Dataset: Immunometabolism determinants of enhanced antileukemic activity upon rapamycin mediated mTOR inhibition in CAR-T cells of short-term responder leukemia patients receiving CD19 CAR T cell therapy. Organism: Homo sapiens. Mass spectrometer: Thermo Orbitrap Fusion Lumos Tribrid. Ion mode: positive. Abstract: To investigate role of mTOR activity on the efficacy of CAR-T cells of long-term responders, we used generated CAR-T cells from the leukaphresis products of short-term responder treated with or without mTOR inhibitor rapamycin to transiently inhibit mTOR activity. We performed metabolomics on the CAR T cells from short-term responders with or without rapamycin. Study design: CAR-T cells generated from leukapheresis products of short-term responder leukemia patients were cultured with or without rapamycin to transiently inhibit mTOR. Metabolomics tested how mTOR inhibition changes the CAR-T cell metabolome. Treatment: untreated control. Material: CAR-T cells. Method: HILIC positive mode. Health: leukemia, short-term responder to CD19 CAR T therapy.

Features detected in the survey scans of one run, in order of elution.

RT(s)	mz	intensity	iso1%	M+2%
338	220.1697	1.9e5	-	-
338	128.1070	1.7e5	-	-
338	424.3637	1.5e5	-	-
338	107.0604	1.2e5	-	-
338	218.1542	1.7e5	-	-
339	137.0517	3.2e5	-	-
340	781.5925	1.8e5	-	-
340	675.5429	1.2e5	-	-
340	719.5776	1.4e6	-	-
340	306.0053	5.4e5	17	-
340	273.0844	2.6e5	-	-
340	159.0277	2.4e5	-	-
340	196.1261	1.8e5	-	-
340	118.0862	1.7e5	-	-
340	169.0859	1.7e5	-	-
340	190.1454	1.5e5	-	-
340	101.0597	1.4e5	-	-
341	84.5092	1.2e6	-	-
341	84.6206	5.0e5	-	-
341	776.6079	3.2e5	-	-
341	84.6223	2.2e5	-	-
341	164.0067	1.4e5	-	-
341	138.0428	5.8e5	-	-
341	162.9689	1.3e5	-	-
342	756.5525	3.8e5	-	-
342	729.5617	3.2e5	-	-
342	496.4204	1.8e5	-	-
342	152.0473	1.8e5	-	-
342	181.0334	1.6e5	-	-
342	808.5818	1.2e5	-	-
342	184.0734	8.9e5	-	-
342	84.5108	5.2e5	-	-
342	749.6218	3.2e5	-	-
342	297.0827	1.4e5	-	-
342	142.1226	1.4e5	-	-
342	258.2063	1.3e5	-	-
342	218.2117	1.2e5	-	-
343	763.5978	1.5e6	-	-
343	144.9751	2.9e5	-	-
343	681.4842	1.4e5	-	-
344	690.5429	7.3e5	56	-
344	731.5773	2.6e5	-	-
344	123.9643	7.6e5	-	-
344	728.5577	6.6e5	-	-
344	732.5875	2.7e5	-	-
344	230.2480	1.8e5	-	-
344	860.5097	1.5e5	-	-
344	168.1132	1.5e5	-	-
344	253.1910	1.3e5	-	-
345	792.5528	1.3e6	-	-
345	116.1069	4.1e5	-	-
345	818.6374	3.0e5	-	-
345	791.5408	2.8e5	-	-
345	79.0416	1.9e5	-	-
345	84.2854	1.5e5	-	-
345	75.0997	6.9e5	-	-
345	764.6027	3.4e5	-	-
346	97.0760	7.2e5	-	-
346	730.5375	4.9e5	-	-
346	757.5563	2.3e5	-	-
346	473.2642	1.7e5	-	-
346	726.5405	8.4e5	-	-
346	793.5562	6.5e5	-	-
346	81.3961	1.4e5	-	-
347	139.1229	7.7e5	-	-
347	123.0553	1.5e5	-	-
348	187.9570	1.9e5	-	-
348	429.0884	1.2e5	-	-
348	107.0603	1.8e5	-	-
348	180.1019	1.6e5	-	-
348	445.1201	1.3e5	-	-
349	164.0068	1.4e5	-	-
349	748.5819	9.7e5	48	-
349	730.5741	6.8e5	-	-
350	727.5461	4.4e5	-	-
350	731.5408	2.4e5	-	-
350	81.3946	2.3e5	-	-
350	258.2064	1.6e5	-	-
350	570.4575	1.3e5	-	-
350	651.5339	1.1e5	-	-
351	790.5376	5.3e5	-	-
351	139.0754	1.2e5	-	-
351	137.0709	1.2e5	-	-
352	796.5828	7.3e5	-	-
352	144.9754	2.3e5	-	-
352	109.0648	1.6e5	-	-
352	262.1915	1.4e5	-	-
352	131.9616	1.3e5	-	-
352	101.1073	5.9e5	-	-
352	148.1121	2.5e5	-	-
352	212.1646	1.7e5	-	-
352	356.0705	1.4e5	-	-
353	111.0553	8.6e5	-	-
353	81.0447	7.7e5	-	-
353	272.1503	1.8e5	-	-
353	238.1916	1.7e5	-	-
353	432.2383	1.4e5	-	-
353	218.1541	1.4e5	-	-
353	794.5678	9.7e5	51	-
353	627.5344	6.0e5	-	-
353	81.0699	1.4e5	-	-
353	496.4208	1.3e5	-	-
354	737.5786	2.9e5	-	-
354	96.0443	1.4e5	-	-
354	85.3947	1.3e5	-	-
354	767.5409	8.2e5	-	-
354	430.3890	1.2e5	-	-
355	139.1229	7.2e5	-	-
355	700.5274	3.8e5	-	-
355	146.9874	1.7e5	-	-
355	531.4076	1.5e5	-	-
356	797.5874	3.6e5	-	-
356	81.6185	2.8e5	-	-
356	81.6201	1.9e5	-	-
356	706.5747	3.8e5	47	-
356	628.5383	2.9e5	-	-
356	625.5191	2.2e5	-	-
356	800.6154	2.0e5	57	-
356	339.2893	1.5e5	-	-
356	81.7301	1.3e5	-	-
357	111.0552	7.6e5	-	-
357	561.5239	1.8e5	-	-
357	119.0855	1.6e5	-	-
357	284.3314	1.3e5	-	-
357	105.0698	1.3e5	-	-
358	103.1310	1.2e6	-	-
358	100.0757	7.6e5	-	-
359	102.1308	2.3e5	-	-
360	754.5367	2.0e5	62	-
360	372.1018	1.7e5	-	-
360	142.1226	1.6e5	-	-
360	110.0212	1.4e5	-	-
360	97.0760	6.1e5	-	-
360	274.2742	3.1e5	-	-
360	702.2129	1.3e5	-	-
360	293.2225	1.3e5	-	-
361	139.1229	7.5e5	15	-
361	97.0396	2.3e5	-	-
361	128.1070	1.7e5	-	-
361	701.5291	1.2e5	-	-
361	165.1022	1.2e5	-	-
362	704.5218	5.8e5	-	-
362	765.5251	2.8e5	-	-
363	157.1335	1.4e5	-	-
363	231.1241	1.3e5	-	-
363	212.1281	1.2e5	-	-
363	81.0447	7.7e5	-	-
363	222.1490	1.4e5	-	-
364	764.5218	6.1e5	-	-
364	146.9872	1.3e5	-	-
364	103.9553	1.3e6	-	-
364	144.9881	3.7e5	-	-
364	674.5119	3.6e5	-	-
364	110.0600	1.2e5	-	-
364	154.1226	1.2e5	-	-
365	111.0553	9.9e5	-	-
365	290.1603	1.5e5	-	-
365	244.2274	1.2e5	-	-
365	169.0859	1.5e5	-	-
365	94.0651	1.3e5	-	-
365	290.1057	1.3e5	-	-
365	193.1336	1.3e5	-	-
366	210.1601	2.8e5	-	-
366	815.6949	1.3e5	-	-
367	740.5223	1.1e6	48	-
367	705.5255	2.6e5	-	-
367	629.5493	1.7e5	-	-
367	631.5656	1.5e5	-	-
367	256.1755	1.4e5	-	-
367	96.0556	1.3e5	-	-
367	256.2636	1.3e5	-	-
367	136.0618	7.7e5	-	-
367	166.0975	5.5e5	-	-
367	78.5040	1.9e5	-	-
367	732.5883	1.8e5	60	-
367	675.5148	1.6e5	-	-
368	708.5442	9.8e5	-	-
368	248.0590	1.6e5	-	-
368	139.0754	1.7e5	-	-
368	599.5036	1.6e5	-	-
368	103.1339	1.3e5	-	-
368	254.1751	1.3e5	-	-
369	709.5470	2.1e5	-	-
369	806.4635	1.4e5	-	-
369	775.6020	1.3e5	-	-
369	150.1124	1.2e5	-	-
370	770.5665	1.4e6	51	-
370	772.5834	9.7e5	44	-
370	336.2018	1.5e5	-	-
370	254.0244	1.3e5	-	-
371	113.0597	1.4e5	-	-
371	78.5054	1.2e5	-	-
371	102.1307	4.0e5	-	-
371	144.9887	3.9e5	-	-
371	272.1857	1.7e5	-	-
371	512.4154	1.2e5	-	-
371	738.5064	1.2e5	-	-
372	299.0620	1.3e5	-	-
372	120.0807	4.9e5	-	-
372	394.3527	1.7e5	-	-
372	629.1956	1.2e5	-	-
373	178.1227	1.4e5	-	-
373	105.0699	1.3e5	-	-
373	702.2136	1.2e5	-	-
373	177.1387	4.8e5	-	-
374	90.0549	7.4e5	-	-
374	97.0760	6.0e5	-	-
374	212.1645	1.5e5	-	-
375	693.5267	1.8e5	-	-
375	200.1281	1.7e5	-	-
375	274.9552	1.4e5	-	-
375	193.0064	1.2e5	-	-
376	121.9661	1.4e6	-	-
376	139.1229	7.7e5	-	-
376	144.9866	4.2e5	-	-
376	178.2875	1.7e5	-	-
376	110.0212	1.3e5	-	-
376	111.0552	1.0e6	-	-
376	692.5222	3.6e5	-	-
376	118.0321	2.6e5	-	-
376	153.1386	1.3e5	-	-
377	100.0757	7.5e5	-	-
377	424.3636	1.4e5	-	-
377	664.5276	3.9e5	54	-
377	297.0826	1.3e5	-	-
377	96.0443	1.2e5	-	-
378	165.9829	1.4e5	-	-
378	270.2429	1.3e5	-	-
379	193.1224	1.4e5	-	-
379	120.0807	6.2e5	-	-
379	90.0549	6.0e5	-	-
379	749.5796	1.5e5	-	-
380	540.4466	1.3e5	-	-
380	742.5375	9.0e5	-	-
380	603.5349	7.9e5	-	-
380	81.0447	7.3e5	-	-
380	138.0913	5.6e5	-	-
380	606.5537	3.6e5	-	-
380	648.4622	3.1e5	-	-
380	254.0179	2.1e5	-	-
380	397.9630	1.5e5	-	-
380	109.0648	1.2e5	-	-
381	120.0807	7.2e5	-	-
381	210.0091	2.8e5	-	-
381	99.0440	1.6e5	-	-
381	211.1805	1.3e5	-	-
381	601.5193	1.6e5	-	-
382	103.9553	1.2e6	-	-
382	105.9535	5.8e5	-	-
382	213.1132	2.3e5	-	-
382	84.0444	1.5e5	-	-
383	84.0637	1.7e5	-	-
383	605.5501	8.1e5	-	-
384	111.0552	9.6e5	-	-
384	678.5067	7.2e5	-	-
384	604.5383	3.4e5	-	-
384	153.0910	1.3e5	-	-
384	408.2227	1.3e5	-	-
384	610.1839	1.2e5	-	-
384	743.5413	4.8e5	-	-
384	276.1959	2.4e5	-	-
384	137.0961	1.6e5	-	-
385	120.0807	8.2e5	-	-
386	97.0760	6.1e5	-	-
386	679.5101	2.9e5	28	-
386	318.1912	1.3e5	-	-
386	81.0447	7.8e5	-	-
386	165.1386	2.0e5	-	-
386	280.1907	1.3e5	-	-
387	151.1117	1.3e5	-	-
387	293.2225	1.2e5	-	-
387	227.0094	1.2e5	-	-
389	665.4606	1.4e5	-	-
389	408.3689	1.2e5	-	-
391	120.0807	9.0e5	-	-
392	139.0502	1.2e5	-	-
392	100.0757	6.2e5	-	-
392	97.0760	5.4e5	-	-
393	121.9661	1.4e6	-	-
393	144.9879	4.8e5	-	-
393	103.1247	2.1e5	-	-
393	146.9873	1.9e5	-	-
393	121.1012	1.9e5	-	-
393	144.9912	1.6e5	-	-
394	139.1230	8.1e5	-	-
394	205.1700	1.3e5	-	-
394	102.1240	2.9e5	-	-
394	575.5032	2.0e5	-	-
394	146.9833	1.4e5	-	-
394	181.0334	1.3e5	-	-
395	136.0617	8.2e5	-	-
395	430.3892	1.3e5	-	-
395	128.0818	1.5e5	-	-
396	111.0552	9.7e5	11	-
396	97.0760	5.7e5	-	-
396	717.5256	3.7e5	-	-
396	577.5190	7.2e5	41	10
396	112.0393	2.3e5	-	-
396	144.9752	1.7e5	-	-
396	193.1224	1.4e5	-	-
396	432.2383	1.4e5	-	-
396	96.0444	1.3e5	-	-
397	105.0698	1.3e5	-	-
398	120.0807	1.2e6	-	-
398	716.5222	8.1e5	-	-
399	103.9553	1.2e6	-	-
399	144.9889	3.8e5	-	-
399	87.0916	3.0e5	-	-
399	121.9661	1.2e6	-	-
399	197.1284	2.0e5	-	-
399	741.5246	1.2e5	-	-
400	139.1229	7.7e5	-	-
400	610.1838	1.3e5	-	-
401	97.0760	6.0e5	-	-
401	704.5221	1.6e5	64	-
401	103.1338	1.2e5	-	-
402	256.2636	1.2e5	-	-
402	161.0638	1.5e5	-	-
402	253.1184	1.2e5	-	-
403	166.0975	6.4e5	-	-
403	88.1120	3.3e5	-	-
403	152.0706	1.3e5	-	-
403	312.1556	1.2e5	-	-
404	242.2844	1.4e5	-	-
404	237.1124	1.3e5	-	-
404	293.1750	1.2e5	-	-
405	81.0447	8.2e5	-	-
405	250.0253	3.6e5	-	-
405	102.0550	2.2e5	-	-
405	75.0997	9.7e5	-	-
405	100.0757	6.9e5	-	-
405	647.4588	6.5e5	-	-
405	100.0393	1.2e5	-	-
405	179.1067	1.2e5	-	-
406	103.0614	1.3e5	-	-
406	218.1542	1.2e5	-	-
406	205.0037	1.3e5	-	-
406	254.0244	1.3e5	-	-
407	118.1226	1.3e6	-	-
407	691.5098	2.6e5	-	-
407	103.1340	1.3e5	-	-
407	318.3003	1.3e5	-	-
408	111.0553	1.3e6	-	-
408	736.5423	1.2e5	-	-
409	128.0706	1.3e5	-	-
409	162.0661	2.4e5	-	-
409	208.9987	1.6e5	-	-
410	102.1245	2.4e5	-	-
410	549.4879	1.7e5	-	-
411	212.1281	1.3e5	-	-
412	113.0457	3.4e5	-	-
412	337.1429	2.3e5	-	-
412	146.9832	1.5e5	-	-
412	202.2165	9.5e5	-	-
412	702.2130	1.2e5	-	-
413	178.0711	7.7e5	-	-
413	690.5065	6.2e5	-	-
413	512.4153	1.7e5	-	-
413	152.1070	1.5e5	-	-
413	183.1016	1.3e5	-	-
413	270.1449	1.9e5	-	-
413	408.2230	1.2e5	-	-
414	137.0709	1.3e5	-	-
414	231.1242	1.3e5	-	-
414	95.0603	4.6e5	-	-
414	144.9751	1.8e5	-	-
414	168.9825	1.8e5	-	-
414	169.9659	1.4e5	-	-
414	131.1179	1.1e5	-	-
415	121.9661	1.2e6	-	-
415	103.9553	1.2e6	-	-
415	105.9535	5.6e5	-	-
415	144.9885	4.0e5	-	-
415	144.9851	3.8e5	-	-
415	187.9569	1.9e5	-	-
415	248.1699	1.6e5	-	-
416	692.5208	2.3e5	-	-
416	147.0552	1.2e5	-	-
416	105.0658	6.1e5	-	-
416	101.1073	5.1e5	-	-
416	134.0964	1.8e5	-	-
417	364.1423	2.5e5	-	-
417	271.0144	5.9e5	-	-
417	141.0659	2.1e5	-	-
417	346.1316	2.0e5	-	-
417	230.0041	1.8e5	-	-
417	82.0525	1.3e5	-	-
418	111.0552	1.1e6	8	-
418	129.1022	9.3e5	-	-
418	163.1230	1.6e5	-	-
418	196.1809	1.4e5	-	-
419	86.0600	1.5e6	-	-
419	88.0505	1.0e6	-	-
419	106.0862	3.2e5	-	-
419	262.0857	3.0e5	-	-
419	130.0862	1.9e5	-	-
419	143.0816	1.4e5	-	-
419	435.1795	1.2e5	-	-
419	137.1073	5.0e5	-	-
419	111.0916	3.0e5	-	-
